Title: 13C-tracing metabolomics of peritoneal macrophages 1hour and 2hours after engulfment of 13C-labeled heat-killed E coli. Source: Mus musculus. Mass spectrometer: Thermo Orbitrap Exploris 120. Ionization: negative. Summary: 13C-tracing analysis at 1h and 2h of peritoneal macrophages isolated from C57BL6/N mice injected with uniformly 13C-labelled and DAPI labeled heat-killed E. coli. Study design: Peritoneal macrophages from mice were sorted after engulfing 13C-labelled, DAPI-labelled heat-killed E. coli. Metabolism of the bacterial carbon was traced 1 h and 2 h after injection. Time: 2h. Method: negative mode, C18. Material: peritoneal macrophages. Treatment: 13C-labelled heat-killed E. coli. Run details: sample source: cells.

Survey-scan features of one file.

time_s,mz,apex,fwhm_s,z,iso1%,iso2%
216,117.929,5.8e6,4,-,-,-
217,116.929,5.2e7,3,1,0,3
217,134.895,1.9e7,6,-,-,-
217,277.051,2.1e6,66,-,-,-
217,749.589,1.6e6,29,-,-,-
217,755.527,6.8e5,38,-,-,-
218,678.553,3.1e6,39,-,-,-
218,679.546,2.6e6,39,-,-,-
218,145.963,1.7e6,13,-,-,-
219,653.459,1.0e6,52,-,-,-
220,118.927,1.7e6,4,-,-,-
220,677.550,5.9e6,44,-,-,-
220,593.373,8.0e5,8,-,-,-
220,367.269,7.0e5,2,-,-,-
221,135.895,1.9e6,3,-,-,-
221,847.647,8.1e5,6,1,50,34
221,141.017,6.0e5,2,-,-,-
222,766.539,6.2e6,12,1,48,14
222,533.406,5.3e6,30,1,36,5
222,114.934,2.9e6,3,-,-,-
222,738.540,1.4e6,6,-,-,-
222,473.385,9.6e5,6,-,-,-
222,790.538,7.9e5,5,-,-,-
222,750.545,6.6e5,7,1,59,-
222,701.594,6.3e5,8,-,-,-
222,117.929,6.4e6,6,-,-,-
222,116.929,5.3e7,2,-,-,-
222,89.024,1.2e6,2,-,-,-
222,467.287,7.7e5,8,1,21,-
222,728.560,6.4e5,13,-,-,-
222,130.957,5.8e5,7,-,-,-
223,737.537,3.3e6,18,-,-,-
223,377.086,2.6e6,2,1,14,29
223,788.545,2.1e6,2,1,43,-
223,155.002,1.2e6,3,-,-,-
223,786.529,1.1e6,2,1,45,-
223,739.534,1.1e6,4,-,-,-
223,838.560,8.5e5,2,1,46,-
223,810.529,7.8e5,2,1,50,-
223,165.019,7.0e5,2,-,-,-
223,747.566,6.6e5,4,1,56,-
223,391.305,2.6e6,9,1,22,-
223,761.581,1.9e6,4,1,47,13
223,305.197,1.7e6,6,1,12,7
223,365.219,1.7e6,7,1,15,-
223,92.928,1.7e6,5,-,-,-
223,94.925,1.1e6,4,-,-,-
223,221.121,1.1e6,16,1,12,-
223,255.233,9.7e5,15,1,17,-
223,959.525,7.1e5,2,2,83,-
223,127.001,7.1e5,1,-,-,-
223,840.576,5.9e5,3,1,53,19
223,519.391,3.6e6,4,1,35,6
223,351.203,1.4e6,2,1,10,-
223,377.290,6.1e5,5,-,-,-
224,136.892,8.5e6,4,-,-,-
224,141.017,6.2e6,2,1,5,-
224,516.956,8.4e5,3,1,29,-
224,127.001,2.3e6,2,1,3,-
224,112.986,7.3e5,19,-,-,-
225,196.902,6.6e5,1,-,-,-
225,518.953,6.6e5,3,1,31,16
225,200.893,4.4e6,2,-,-,-
225,118.924,3.6e6,2,-,-,-
225,201.893,6.1e5,2,-,-,-
225,134.895,2.7e7,5,-,-,-
225,136.892,9.1e6,3,-,-,-
225,135.895,3.1e6,11,-,-,-
225,132.900,1.5e6,5,-,-,-
225,137.892,1.1e6,10,1,6,-
226,239.078,2.2e6,16,1,8,-
226,122.970,1.9e6,2,-,-,-
226,96.960,1.2e6,2,-,-,-
226,360.839,2.1e6,1,1,24,26
226,234.820,8.3e5,3,-,-,-
226,299.099,6.7e5,16,-,-,-
226,278.870,1.0e6,4,-,-,-
226,474.793,8.6e5,2,1,28,78
226,98.972,1.6e6,4,-,-,-
226,180.941,1.0e6,4,-,-,-
227,276.875,3.4e6,6,-,-,-
227,198.897,7.9e5,5,-,-,-
227,277.874,6.8e5,5,1,7,34
227,178.945,1.6e6,4,-,-,-
227,238.912,7.1e5,3,-,-,-
227,236.916,6.9e5,4,-,-,-
228,340.796,1.4e6,9,1,18,33
228,132.900,1.1e6,6,-,-,-
228,338.795,1.0e6,8,-,-,-
228,197.808,9.0e5,3,-,-,-
228,334.798,7.0e5,9,1,16,65
228,195.811,6.7e5,3,-,-,-
228,337.797,8.7e5,8,1,8,63
228,162.893,6.1e5,15,-,-,-
228,116.929,5.7e6,1,-,-,-
229,145.963,1.5e6,4,-,-,-
229,216.854,1.4e6,9,-,-,-
230,116.929,6.9e6,5,-,-,-
230,134.895,1.6e7,2,-,-,-
230,136.892,5.5e6,3,-,-,-
231,294.831,7.8e5,6,1,30,-
232,116.929,6.9e6,5,-,-,-
232,145.963,1.5e6,2,-,-,-
233,134.895,1.2e7,1,-,-,-
234,145.963,1.5e6,6,-,-,-
235,116.929,6.6e6,1,-,-,-
235,141.017,8.8e5,2,-,-,-
236,116.929,6.0e6,3,-,-,-
236,195.906,7.5e5,13,-,-,-
236,272.883,6.7e5,32,-,-,-
237,194.906,4.7e6,33,1,0,-
237,127.001,6.5e5,3,-,-,-
238,141.017,1.5e6,7,-,-,-
238,136.892,1.6e6,3,-,-,-
238,127.001,6.7e5,3,1,4,-
239,134.895,4.6e6,3,-,-,-
240,116.929,5.5e6,3,-,-,-
240,145.963,1.3e6,1,-,-,-
241,134.895,3.3e6,1,-,-,-
241,116.929,5.3e6,3,-,-,-
242,134.895,2.6e6,2,-,-,-
243,145.963,1.3e6,1,-,-,-
244,116.929,5.2e6,5,-,-,-
244,117.929,6.1e5,4,-,-,-
244,134.895,2.4e6,3,-,-,-
245,145.963,1.4e6,2,-,-,-
245,162.893,6.0e5,2,-,-,-
246,162.893,6.2e5,2,-,-,-
248,134.895,1.9e6,4,-,-,-
248,116.929,4.2e6,1,-,-,-
249,141.017,6.4e5,3,-,-,-
249,134.895,2.0e6,2,-,-,-
249,145.963,1.3e6,3,-,-,-
249,136.892,6.3e5,2,-,-,-
250,116.929,4.3e6,3,-,-,-
252,145.963,1.3e6,1,-,-,-
252,162.893,6.9e5,5,-,-,-
252,116.929,4.0e6,4,-,-,-
252,202.079,1.3e6,16,-,-,-
254,145.963,1.3e6,2,-,-,-
255,162.893,7.2e5,2,-,-,-
256,134.895,1.2e6,1,-,-,-
256,145.963,1.3e6,5,-,-,-
256,134.895,1.2e6,5,-,-,-
258,116.929,3.7e6,5,-,-,-
259,145.963,1.3e6,4,-,-,-
262,162.893,7.4e5,7,-,-,-
263,162.893,7.3e5,1,-,-,-
264,116.929,3.1e6,1,-,-,-
265,162.893,7.3e5,2,-,-,-
266,116.929,3.0e6,5,-,-,-
266,145.963,1.3e6,3,-,-,-
268,134.895,8.5e5,1,-,-,-
268,162.893,7.3e5,2,-,-,-
269,145.963,1.3e6,3,-,-,-
270,116.929,2.8e6,2,-,-,-
271,202.079,1.3e6,15,-,-,-
271,134.895,9.3e5,6,-,-,-
272,116.929,2.8e6,6,-,-,-
272,145.963,1.3e6,2,-,-,-
273,145.963,1.3e6,1,-,-,-
274,162.893,7.6e5,3,-,-,-
275,145.963,1.3e6,2,-,-,-
276,145.963,1.3e6,4,-,-,-
277,162.893,7.1e5,1,-,-,-
277,116.929,2.7e6,2,-,-,-
279,134.895,6.7e5,1,-,-,-
280,116.929,2.5e6,2,-,-,-
280,145.963,1.2e6,1,-,-,-
282,116.929,2.6e6,4,-,-,-
283,134.895,8.6e5,5,-,-,-
283,162.893,6.6e5,3,-,-,-
283,202.079,1.3e6,3,-,-,-
285,145.963,1.3e6,4,-,-,-
285,116.929,2.4e6,2,-,-,-
286,202.079,1.3e6,3,-,-,-
287,162.893,6.6e5,4,-,-,-
288,116.929,2.4e6,1,-,-,-
289,145.963,1.3e6,1,-,-,-
289,116.929,2.5e6,8,-,-,-
289,162.893,6.5e5,5,-,-,-
291,202.079,1.3e6,7,-,-,-
291,145.963,1.3e6,6,-,-,-
296,134.895,7.1e5,2,-,-,-
296,145.963,1.3e6,2,-,-,-
296,162.893,5.9e5,2,-,-,-
297,116.929,2.3e6,2,-,-,-
298,116.929,2.3e6,1,-,-,-
299,145.963,1.3e6,3,-,-,-
